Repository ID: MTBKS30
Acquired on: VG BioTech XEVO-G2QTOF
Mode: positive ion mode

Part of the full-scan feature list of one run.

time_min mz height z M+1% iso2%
10.06 279.229 1.8e2 - - -
10.06 185.987 1.8e2 - - -
10.06 143.958 1.5e2 - - -
10.06 153.134 1.4e2 - - -
10.06 99.511 1.2e2 - - -
10.06 112.519 4.2e2 - - -
10.06 283.264 2.6e2 1 28 -
10.07 188.955 2.0e2 - - -
10.07 148.060 1.5e2 - - -
10.07 158.988 1.4e2 - - -
10.08 91.503 2.7e2 - - -
10.08 281.244 2.4e2 - - -
10.09 113.019 3.4e2 - - -
10.09 190.959 2.6e2 - - -
10.09 182.965 2.7e2 - - -
10.09 186.976 2.2e2 - - -
10.10 140.994 2.9e2 - - -
10.10 195.992 2.0e2 - - -
10.10 171.145 1.7e2 - - -
10.10 178.990 1.6e2 - - -
10.10 267.265 1.6e2 - - -
10.11 112.518 3.5e2 - - -
10.11 297.080 1.7e2 - - -
10.11 156.992 2.6e2 - - -
10.11 132.529 1.8e2 - - -
10.11 255.229 1.8e2 - - -
10.11 205.087 1.7e2 - - -
10.12 279.163 3.6e2 - - -
10.12 190.955 2.2e2 - - -
10.12 131.536 2.0e2 - - -
10.12 142.987 2.0e2 - - -
10.12 158.959 1.9e2 - - -
10.13 223.989 4.1e2 - - -
10.13 279.157 3.2e2 1 30 -
10.13 284.908 1.9e2 - - -
10.13 223.972 1.3e2 - - -
10.13 236.140 1.3e2 - - -
10.14 284.912 3.0e2 - - -
10.14 85.076 1.8e2 - - -
10.14 355.100 1.2e2 - - -
10.14 91.507 1.8e2 - - -
10.14 153.125 1.4e2 - - -
10.14 158.987 1.3e2 - - -
10.15 283.268 3.3e2 - - -
10.15 147.931 2.1e2 - - -
10.16 153.132 1.7e2 - - -
10.16 195.995 1.5e2 - - -
10.16 282.913 1.2e2 - - -
10.16 132.533 2.1e2 - - -
10.16 149.930 1.6e2 - - -
10.16 102.129 1.5e2 - - -
10.16 195.987 1.4e2 - - -
10.17 186.984 3.1e2 - - -
10.17 182.961 2.9e2 - - -
10.17 158.960 1.9e2 - - -
10.17 279.235 1.6e2 - - -
10.17 255.226 1.3e2 - - -
10.17 179.997 1.2e2 - - -
10.18 156.989 2.5e2 - - -
10.21 113.016 3.9e2 - - -
10.21 142.993 1.4e2 - - -
10.21 148.062 1.3e2 - - -
10.21 110.020 2.0e2 - - -
10.22 147.927 1.8e2 - - -
10.22 267.263 1.6e2 - - -
10.22 256.916 1.4e2 - - -
10.22 186.980 3.3e2 - - -
10.22 101.071 2.4e2 - - -
10.22 221.976 2.0e2 - - -
10.22 188.958 2.6e2 - - -
10.22 160.984 1.6e2 - - -
10.22 106.087 1.4e2 - - -
10.23 354.413 1.2e2 - - -
10.24 85.075 2.0e2 - - -
10.24 186.985 3.5e2 - - -
10.24 149.027 2.5e2 - - -
10.25 130.050 1.4e2 - - -
10.26 182.965 2.7e2 - - -
10.26 153.961 1.2e2 - - -
10.27 131.531 2.8e2 - - -
10.27 279.234 1.3e2 - - -
10.27 114.018 1.2e2 - - -
10.27 297.243 1.2e2 - - -
10.27 156.989 3.0e2 - - -
10.27 241.210 1.4e2 - - -
10.27 171.147 1.3e2 - - -
10.27 158.985 1.3e2 - - -
10.27 186.977 2.8e2 - - -
10.27 129.514 1.7e2 - - -
10.27 137.964 1.3e2 - - -
10.28 281.246 1.9e2 - - -
10.28 449.119 1.4e2 - - -
10.28 147.932 2.0e2 - - -
10.28 284.267 1.7e2 - - -
10.29 255.230 2.1e2 - - -
10.29 178.988 1.5e2 - - -
10.29 223.966 1.5e2 - - -
10.29 142.991 1.4e2 - - -
10.29 102.127 1.3e2 - - -
10.29 154.963 1.3e2 - - -
